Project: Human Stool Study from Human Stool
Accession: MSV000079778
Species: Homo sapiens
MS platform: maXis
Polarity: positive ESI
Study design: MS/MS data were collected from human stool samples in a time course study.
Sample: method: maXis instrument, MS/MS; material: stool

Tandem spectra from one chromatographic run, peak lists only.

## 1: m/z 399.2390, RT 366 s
strong (>30%): 168.1064
medium (5-30%): 107.0522 108.0838 150.0945 169.1085 274.1503 275.1813 293.1938
weak (<5%): 214.1268 233.1699

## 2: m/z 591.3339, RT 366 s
strong (>30%): 299.1464 466.2462 467.2487
medium (5-30%): 300.1492 464.2299 465.2357 468.2523 591.3330
weak (<5%): 406.2227 470.2763

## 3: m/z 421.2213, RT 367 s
strong (>30%): 295.1516 421.2210
medium (5-30%): 148.0768 168.1086 180.1047 234.1235 282.1424 283.1537 296.1503 419.3059

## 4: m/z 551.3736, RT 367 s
strong (>30%): 301.1988 426.2863 551.3742
medium (5-30%): 299.1824 300.1900 302.2011 427.2893
weak (<5%): 126.0943 428.2913 549.3574

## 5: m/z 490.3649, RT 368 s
strong (>30%): 161.1360 273.2275 383.3034 412.3313 430.3411 490.3651
medium (5-30%): 255.2171 384.3060 431.3435 472.3534

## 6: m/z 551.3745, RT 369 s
strong (>30%): 301.1992 426.2868 551.3742
medium (5-30%): 299.1822 300.1906 302.2008 427.2897
weak (<5%): 166.0899 180.1059 428.2921

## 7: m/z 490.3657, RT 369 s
strong (>30%): 273.2282 383.3040 412.3316 430.3424 431.3450 490.3657
medium (5-30%): 161.1360 255.2171 413.3335 472.3546

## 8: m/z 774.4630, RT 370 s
strong (>30%): 357.1900 649.3752 650.3764 774.4623
medium (5-30%): 180.1061 345.1895 358.1926 470.2741 482.2773 483.2791

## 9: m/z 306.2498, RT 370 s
strong (>30%): 122.1004 180.1071 182.1216 306.2479
medium (5-30%): 120.0834 126.0936 138.0934 164.0763 164.1115 247.1864

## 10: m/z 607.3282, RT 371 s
strong (>30%): 180.1058 299.1472 464.2292 465.2352 466.2409 589.3162
medium (5-30%): 301.1603 406.2204 421.2457 590.3203

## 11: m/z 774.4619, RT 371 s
strong (>30%): 180.1055 357.1891 649.3740 774.4627
medium (5-30%): 155.0725 305.1916 345.1828 468.1674 482.2729 650.3766

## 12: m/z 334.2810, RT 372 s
strong (>30%): 91.0574 242.2160 334.2812
medium (5-30%): 95.0908 119.0879 139.1143 143.0884 150.0966 177.0580 243.2188

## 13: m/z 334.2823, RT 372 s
strong (>30%): 91.0577 242.2153 334.2817
medium (5-30%): 161.1351 173.1029 175.1135 177.0585 180.1047 243.2197 317.2131

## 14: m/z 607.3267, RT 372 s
strong (>30%): 180.1061 299.1455 301.1594 303.1767 464.2278 465.2341 466.2406 589.3172
medium (5-30%): 348.2114 406.2206

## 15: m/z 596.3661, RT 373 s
strong (>30%): 345.1884 470.2772 471.2784 596.3665
medium (5-30%): 126.0937 168.1070 180.1057 307.1393 344.1775 346.1909

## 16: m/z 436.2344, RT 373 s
strong (>30%): 130.0686 144.0477
medium (5-30%): 126.0953 159.1170 161.1328 166.0896 180.1048 199.1510 291.1749 311.1450

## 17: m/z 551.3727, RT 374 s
strong (>30%): 299.1823 300.1900 301.1972 426.2858 551.3731
medium (5-30%): 180.1055 302.1996 425.2786 427.2887 549.3610

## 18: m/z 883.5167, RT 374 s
strong (>30%): 589.3134 591.3311 881.5013 883.5156
medium (5-30%): 180.1053 466.2444 545.3586 592.3362 759.4379 760.4467

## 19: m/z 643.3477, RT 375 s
strong (>30%): 150.0947 168.1047 180.1059 275.1800 303.1778 356.2768 433.2146 500.2491 516.2450 643.3472

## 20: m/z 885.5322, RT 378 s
strong (>30%): 343.1721 468.2612 760.4477 885.5340
medium (5-30%): 180.1060 469.2642 591.3342 593.3510 761.4517 883.5172

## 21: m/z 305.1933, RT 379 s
strong (>30%): 136.0804 138.0926 180.1054
medium (5-30%): 108.0828 121.0907 122.0972 126.0939 166.0896 181.1080 182.1219

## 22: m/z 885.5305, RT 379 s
strong (>30%): 343.1728 468.2603 760.4470 883.5146 885.5330
medium (5-30%): 466.2437 469.2612 591.3344 593.3482 761.4471

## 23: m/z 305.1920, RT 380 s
strong (>30%): 136.0788 180.1048 182.1218 301.1591
medium (5-30%): 107.0880 135.1195 138.0957 213.1653 231.1779 249.1872

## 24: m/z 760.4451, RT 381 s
strong (>30%): 343.1724 468.2596 760.4449
medium (5-30%): 180.1055 344.1763 345.1799 456.2565 469.2630
weak (<5%): 155.0731 635.3547

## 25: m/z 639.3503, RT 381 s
strong (>30%): 180.1059 347.1685
medium (5-30%): 168.0689 181.1085 348.1711 470.2755
weak (<5%): 305.1921 345.1890 471.2783

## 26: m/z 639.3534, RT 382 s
strong (>30%): 180.1058 347.1677
medium (5-30%): 168.0683 181.1087 348.1690 470.2746
weak (<5%): 305.1913 345.1873 471.2778

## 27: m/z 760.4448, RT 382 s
strong (>30%): 343.1728
medium (5-30%): 180.1048 344.1761 456.2520 468.2597 469.2630 472.2644 760.4421
weak (<5%): 345.1740 470.2682

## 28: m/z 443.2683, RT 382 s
strong (>30%): 108.0841 168.1046 180.1039 343.1729
medium (5-30%): 126.0931 147.1180 150.0948 283.1475 331.1700 344.1747

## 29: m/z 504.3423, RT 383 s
strong (>30%): 161.1366 255.2138 273.2262 444.3188 504.3392
medium (5-30%): 135.0825 170.0868 180.1048 274.2290 445.3232

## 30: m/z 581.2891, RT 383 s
strong (>30%): 581.2876
medium (5-30%): 180.1043 539.2802 579.3622
weak (<5%): 166.0882 257.1740 522.2808 540.2772 553.2939 579.2735

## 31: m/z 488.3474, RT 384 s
strong (>30%): 161.1356 271.2114 273.2250 410.3129 412.3282 428.3261 430.3410 488.3463
medium (5-30%): 255.2162 381.2869

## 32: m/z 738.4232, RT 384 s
strong (>30%): 180.1054 434.2381
medium (5-30%): 166.0890 168.1045 181.1075 305.1925 306.1900 435.2379
weak (<5%): 135.1220 323.1437

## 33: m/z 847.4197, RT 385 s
strong (>30%): 146.0630 183.1523 211.1468 233.1333 268.1709 293.1337 300.1399 413.2249 734.3340 847.4189

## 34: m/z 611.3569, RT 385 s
strong (>30%): 150.0940 168.1049 180.1051 275.1806 293.1920
medium (5-30%): 148.0789 166.0901 169.1081 276.1831 294.1946

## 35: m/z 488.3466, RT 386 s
strong (>30%): 273.2269 412.3279 430.3401
medium (5-30%): 147.1204 161.0996 161.1338 180.1050 255.2172 383.3002 428.3208

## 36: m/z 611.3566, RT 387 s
strong (>30%): 150.0941 168.1052 180.1048 275.1799 293.1915
medium (5-30%): 108.0828 148.0782 166.0891 169.1080 294.1936

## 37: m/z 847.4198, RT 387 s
strong (>30%): 120.0846 155.0743 180.1056 183.1517 268.1703 293.1296 300.1372 413.2285 447.2110 847.4174

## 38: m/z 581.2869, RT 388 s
strong (>30%): 180.1056 202.1266 581.2898
medium (5-30%): 228.1031 271.1123 293.1878 303.1823 541.3223 542.3275 579.3525

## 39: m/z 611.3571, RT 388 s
strong (>30%): 150.0941 168.1053 275.1806 293.1916
medium (5-30%): 108.0829 166.0898 169.1080 180.1053 276.1838 294.1949

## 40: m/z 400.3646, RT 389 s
strong (>30%): 400.3657
medium (5-30%): 107.0497 108.0823 150.0931 168.1047
weak (<5%): 169.1104 180.1068 274.1478 293.1916 398.3481

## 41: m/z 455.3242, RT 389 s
strong (>30%): 133.1026 145.1036 147.1219 159.1195 161.1335 166.0886 180.1051 187.1508 201.1670 205.1651

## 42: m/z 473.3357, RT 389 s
strong (>30%): 180.1054
medium (5-30%): 126.0948 133.1039 145.1048 159.1194 161.1353 181.1074 187.1516 199.1530 203.1472

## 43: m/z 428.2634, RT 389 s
strong (>30%): 136.1149
medium (5-30%): 108.0831 124.0790 145.1039 199.1169 244.1058 259.1848 260.1925 386.2860 426.2998

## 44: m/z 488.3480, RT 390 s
strong (>30%): 271.2106 410.3126 428.3244 488.3451
medium (5-30%): 161.1355 272.2147 381.2859 411.3141 429.3276 430.3350

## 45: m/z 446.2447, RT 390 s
strong (>30%): 428.2319 446.2439
medium (5-30%): 145.1036 180.1033 192.0870 199.1508 206.1059 337.2570 355.2733 410.2235

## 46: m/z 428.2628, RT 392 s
strong (>30%): 136.1147
medium (5-30%): 122.0657 124.0785 137.1177 259.1852 260.1884 303.1755 304.1806
weak (<5%): 121.0927 180.1029

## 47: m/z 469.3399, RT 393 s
strong (>30%): 133.1041 145.1037 159.1199 173.1364 187.1510 199.1514 201.1671 213.1692 219.1788 405.3231

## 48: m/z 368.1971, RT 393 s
strong (>30%): 132.0145 262.1666 308.1738 322.1895
medium (5-30%): 105.0718 116.0733 117.0732 133.1044 192.0370 368.1960

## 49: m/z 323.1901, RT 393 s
strong (>30%): 323.1906
medium (5-30%): 117.0722 120.0808 133.0987 136.1161 180.1029 181.1044 183.1244 201.1696 229.1227

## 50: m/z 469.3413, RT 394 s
strong (>30%): 133.1037 145.1034 159.1195 185.1355 187.1514 199.1507 201.1667 213.1678 219.1784 405.3232

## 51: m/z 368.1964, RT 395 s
strong (>30%): 132.0137 308.1738 322.1873
medium (5-30%): 131.0192 133.1022 145.1040 161.1330 187.1509 262.1684 368.1954

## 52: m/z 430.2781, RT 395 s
strong (>30%): 136.1144
medium (5-30%): 124.0779 137.1152 157.1041 168.1023 171.1167 180.1065 259.1843 260.1853 303.1754

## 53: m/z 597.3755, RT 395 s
strong (>30%): 180.1053 305.1909 470.2737
medium (5-30%): 166.0894 168.1045 181.1085 306.1949 345.1871 430.2784 595.3613

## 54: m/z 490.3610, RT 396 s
strong (>30%): 145.1041 180.1059 201.1675 273.2266 383.3013 412.3242 428.3177 430.3390 488.3436 490.3652

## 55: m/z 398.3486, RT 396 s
strong (>30%): 398.3483
weak (<5%): 112.0871 131.0907 150.0918 168.1062 171.1225 173.1349 180.1015 197.1319 272.1314

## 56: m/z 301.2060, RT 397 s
strong (>30%): 95.0876 107.0881 109.1027 119.0883 121.1036 135.1193 139.1135 201.1665 219.1786 237.1876

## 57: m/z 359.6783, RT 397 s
strong (>30%): 110.0742 222.1207 252.1275
medium (5-30%): 156.0784 215.1102 225.1674 229.1266 231.1245 243.1256 259.1372

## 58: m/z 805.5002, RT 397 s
strong (>30%): 180.1042 209.1315 305.1898 513.3176
medium (5-30%): 148.1150 181.1088 237.1854 388.2277 501.3171 514.3210

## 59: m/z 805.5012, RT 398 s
strong (>30%): 180.1051 305.1914 513.3168
medium (5-30%): 148.1147 209.1316 306.1942 388.2305 501.3138 514.3195 515.3290

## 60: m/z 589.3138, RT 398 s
strong (>30%): 180.1056 299.1458 344.1784 466.2433
medium (5-30%): 168.1057 255.1495 287.1413 300.1445 301.1559 343.1730

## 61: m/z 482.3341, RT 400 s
strong (>30%): 184.0756
medium (5-30%): 104.1103 125.0009 130.0671 157.1040 166.0904 168.1025 180.1054 185.0784 253.1425

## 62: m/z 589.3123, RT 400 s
strong (>30%): 180.1044 299.1462 301.1624 344.1781 466.2401
medium (5-30%): 303.1793 465.2330 467.2414 474.1877 589.3062

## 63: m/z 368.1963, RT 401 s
strong (>30%): 132.0139 308.1731 322.1887
medium (5-30%): 116.0728 117.0722 131.0877 146.0285 192.0356 262.1679 368.1958

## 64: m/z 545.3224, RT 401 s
strong (>30%): 180.1044 420.2384 421.2438 422.2486 545.3256
medium (5-30%): 168.0996 299.1754 406.2171 423.2538 543.3413

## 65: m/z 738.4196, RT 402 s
strong (>30%): 180.1048 434.2361
medium (5-30%): 181.1094 293.1938 301.1584 305.1957 368.1955 435.2384
weak (<5%): 168.1042 325.1552

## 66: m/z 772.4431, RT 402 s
strong (>30%): 647.3530 772.4389
medium (5-30%): 155.0730 168.1056 180.1028 303.1775 357.1878 358.1559 368.1983 648.3549

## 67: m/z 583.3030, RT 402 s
strong (>30%): 523.2790 565.2885 583.2997
medium (5-30%): 126.0940 521.2981 524.2858 539.3171 566.2982 567.2946 581.2870

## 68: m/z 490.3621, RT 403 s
strong (>30%): 255.2143 273.2263 383.3017 412.3289 430.3400 490.3613
medium (5-30%): 161.1352 413.3303 431.3406 472.3511

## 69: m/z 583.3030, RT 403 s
strong (>30%): 180.1050 521.2989 523.2833 565.2937 566.2889 583.3013
medium (5-30%): 150.0945 155.0707 524.2842 581.2888

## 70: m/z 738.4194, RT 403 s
strong (>30%): 180.1049 434.2367
medium (5-30%): 120.0839 168.1031 181.1074 305.1914 435.2384
weak (<5%): 206.0810 299.1742 324.1048

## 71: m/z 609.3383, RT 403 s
strong (>30%): 168.1038 180.1046 317.1556 484.2535 485.2553
medium (5-30%): 293.1914 301.1632 303.1986 331.1693 609.3406

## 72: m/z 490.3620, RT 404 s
strong (>30%): 255.2143 273.2253 383.3008 412.3272 430.3385 490.3606
medium (5-30%): 274.2287 413.3268 431.3413 472.3500

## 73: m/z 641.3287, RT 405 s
strong (>30%): 180.1043 223.1107 301.1587 347.1644 516.2419
medium (5-30%): 181.1080 303.1736 429.1722 431.1898 517.2435

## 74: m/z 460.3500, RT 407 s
strong (>30%): 124.1130 142.1242 460.3477
medium (5-30%): 133.1044 147.1175 159.1223 165.0690 180.1075 199.1527 238.1426

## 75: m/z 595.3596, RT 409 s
strong (>30%): 180.1046 345.1863 470.2719
medium (5-30%): 181.1064 301.1596 303.1742 305.1910 344.1787 471.2769 595.3596

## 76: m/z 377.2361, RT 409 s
strong (>30%): 377.2368
medium (5-30%): 122.1060 135.1187 145.0995 165.0927 171.1214 173.1346 180.1030 206.0630 257.1922

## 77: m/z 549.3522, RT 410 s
strong (>30%): 180.1031 293.1918 299.1808 420.2345 421.2374 422.2489 423.2552 424.2706 425.2708 547.3592

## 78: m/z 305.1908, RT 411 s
strong (>30%): 149.0974 180.1030
medium (5-30%): 105.0724 107.0903 108.0845 134.0998 138.0939 148.0784 166.0858 181.1049

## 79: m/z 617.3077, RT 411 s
strong (>30%): 146.0616 180.1051 265.1349 271.1481 299.1438 311.1439 312.1485 319.1957 430.2178 431.2187

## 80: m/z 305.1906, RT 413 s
strong (>30%): 149.0976 180.1039
medium (5-30%): 93.0697 120.0844 121.0999 138.0923 162.0956 175.1271 181.1096 303.1753

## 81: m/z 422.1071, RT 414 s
strong (>30%): 286.0302 288.0286
medium (5-30%): 130.0665 166.0879 258.0334 260.0326 287.0330 289.0329 295.1490 318.0560

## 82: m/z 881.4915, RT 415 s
strong (>30%): 464.2267 465.2259 589.3098 590.3116
medium (5-30%): 180.1044 466.2348 591.3168 754.3896 756.4075 881.4931

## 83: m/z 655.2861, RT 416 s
strong (>30%): 655.2847
weak (<5%): 168.1043 180.1034 311.1342 369.0612 537.2559 538.2706 596.2760 597.2816 653.4536

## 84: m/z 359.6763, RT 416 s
strong (>30%): 110.0727 229.1252 241.1219 252.1294
medium (5-30%): 107.0875 207.0974 217.1245 222.1169 253.1279 264.1321

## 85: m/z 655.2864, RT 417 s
strong (>30%): 655.2862
medium (5-30%): 180.1049
weak (<5%): 110.0776 162.0970 238.1084 301.1582 305.1822 596.2711 597.2813 653.4001

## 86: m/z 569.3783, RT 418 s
strong (>30%): 180.1046
medium (5-30%): 126.0938 181.1069 305.1875 532.3898
weak (<5%): 110.0714 136.1175 182.1124 287.2113 527.3397

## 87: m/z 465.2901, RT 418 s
strong (>30%): 147.1178 157.1026 180.1045 185.1336 465.2893
medium (5-30%): 107.0908 135.1210 159.1200 177.0936 463.2765

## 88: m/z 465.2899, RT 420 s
strong (>30%): 465.2871
medium (5-30%): 121.0667 145.1029 147.1207 163.1515 177.0924 180.1039 185.1332 420.2332 463.2718

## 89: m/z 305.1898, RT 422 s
strong (>30%): 180.1044
medium (5-30%): 95.0908 107.0907 110.0726 120.0810 124.0704 136.1092 138.0930 181.1070 291.1725

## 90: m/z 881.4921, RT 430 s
strong (>30%): 464.2238 465.2286 589.3118 881.4892
medium (5-30%): 180.1033 297.1276 370.2090 466.2328 590.3109 756.3931

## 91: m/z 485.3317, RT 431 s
strong (>30%): 119.0863 145.1023 147.1196 161.1330 173.1342 175.1516 185.1339 187.1505 201.1668 203.1461

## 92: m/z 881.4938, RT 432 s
strong (>30%): 464.2246 465.2272 589.3155 881.4921
medium (5-30%): 155.0745 180.1044 297.1332 466.2310 590.3126 756.4097

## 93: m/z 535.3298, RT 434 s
strong (>30%): 180.1033 345.1871 533.3115 533.3776 535.3320
medium (5-30%): 126.0898 159.0802 169.1011 297.1714 515.3494

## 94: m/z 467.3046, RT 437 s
strong (>30%): 105.0745 107.0861 133.1024 135.1205 137.0610 147.1185 173.1356 465.2872
medium (5-30%): 187.1511 271.2097

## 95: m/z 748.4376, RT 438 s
strong (>30%): 180.1039 331.1700 456.2553
medium (5-30%): 181.1074 305.1895 332.1723 457.2574 458.2616
weak (<5%): 155.0704 306.1951

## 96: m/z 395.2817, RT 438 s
strong (>30%): 395.2822
medium (5-30%): 107.0887 108.0814 133.1001 155.0714 159.1186 183.1186 272.1320 335.2589 393.2673

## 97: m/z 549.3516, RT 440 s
strong (>30%): 180.1036 257.1682
medium (5-30%): 134.0973 181.1071 258.1709 547.3605
weak (<5%): 124.0760 133.0887 299.1783 300.1883

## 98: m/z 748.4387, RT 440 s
strong (>30%): 180.1032 331.1695 456.2548
medium (5-30%): 126.0935 152.0715 164.0724 181.1091 305.1886 332.1738 457.2571

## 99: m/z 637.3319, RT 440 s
strong (>30%): 345.1495
medium (5-30%): 180.1037 346.1500 347.1557
weak (<5%): 168.1039 181.1066 315.1745 341.1847 409.2437 635.4034

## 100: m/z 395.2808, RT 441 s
strong (>30%): 155.0696 393.2639 395.2808
medium (5-30%): 109.1018 157.1038 232.1396 257.0461 267.1850 311.2008 393.2193

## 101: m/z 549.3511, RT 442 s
strong (>30%): 180.1035 257.1667 547.3636
medium (5-30%): 126.0950 134.0986 181.1096 300.1840 422.2532 535.2733 549.3538

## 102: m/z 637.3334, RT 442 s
strong (>30%): 345.1489
medium (5-30%): 134.1025 168.1061 169.0726 180.1030 303.1740 344.1983 346.1528 347.1572 635.3777

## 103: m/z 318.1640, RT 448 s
strong (>30%): 180.1029 206.0519 224.0614
medium (5-30%): 126.0932 138.0937 160.1231 181.1061 199.1528 207.0546 242.0688

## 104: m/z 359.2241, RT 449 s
strong (>30%): 147.1169 359.2227
medium (5-30%): 133.1035 135.1180 149.1309 159.1177 175.1492 193.0873 201.1657 229.1984

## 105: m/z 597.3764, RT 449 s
strong (>30%): 180.1068
medium (5-30%): 181.1077 305.1906
weak (<5%): 126.0932 138.0931 182.1095 306.1931

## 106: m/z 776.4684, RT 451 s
strong (>30%): 180.1039 484.2870
medium (5-30%): 181.1066 305.1890 359.2001 360.2031 485.2900 486.2931
weak (<5%): 303.1739 306.1930

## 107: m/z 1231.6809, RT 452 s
strong (>30%): 155.0708 205.1067 510.2358 635.3202 636.3258 1231.6755
medium (5-30%): 141.0556 191.0951 349.1506 456.2200

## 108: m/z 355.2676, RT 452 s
strong (>30%): 105.0723 107.0879 119.0866 133.1030 135.1165 145.1001 147.1188 149.1335 161.1328 173.1348

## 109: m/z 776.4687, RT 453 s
strong (>30%): 180.1036 484.2865
medium (5-30%): 181.1069 305.1881 359.2007 485.2886
weak (<5%): 303.1739 306.1913 360.2036 486.2891

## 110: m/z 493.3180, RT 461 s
strong (>30%): 165.0917 491.3051 493.3187
medium (5-30%): 105.0707 135.1187 149.1316 161.1326 189.0938 263.1741 269.1570

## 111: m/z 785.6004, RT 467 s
strong (>30%): 357.2828
medium (5-30%): 339.2712 358.2857 375.2926
weak (<5%): 135.1182 175.1479 221.1542 235.1702 340.2762 359.2891

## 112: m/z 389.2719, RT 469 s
strong (>30%): 145.1016 159.1183 199.1490 215.1805 309.2605 325.2553 355.2663
medium (5-30%): 161.1340 213.1649 353.2510

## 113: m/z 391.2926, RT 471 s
strong (>30%): 145.1031 309.2622 355.2679
medium (5-30%): 149.1340 199.1502 201.1659 213.1663 215.1819 310.2645 337.2565

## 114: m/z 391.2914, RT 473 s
strong (>30%): 145.1029 309.2617 355.2677
medium (5-30%): 149.1339 199.1497 201.1654 213.1655 215.1814 310.2638 337.2563

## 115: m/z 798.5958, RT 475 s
strong (>30%): 355.2660 373.2773 391.2875 413.2693
medium (5-30%): 309.2596 356.2692 374.2802 392.2904 408.3171 409.1775

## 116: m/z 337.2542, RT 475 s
strong (>30%): 131.0515 137.0606 163.0755 180.1052
medium (5-30%): 119.0854 147.1170 149.1350 177.0906 206.0530 331.1405

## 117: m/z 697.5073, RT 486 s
strong (>30%): 307.2258 411.2543 413.2696 414.2728
medium (5-30%): 308.2292 412.2586
weak (<5%): 105.0717 180.1022 359.2235 415.2747

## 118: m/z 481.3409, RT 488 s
strong (>30%): 149.0977 189.1291
medium (5-30%): 93.0707 95.0876 135.0867 149.1323 150.0997 161.1346 175.1100 190.1314
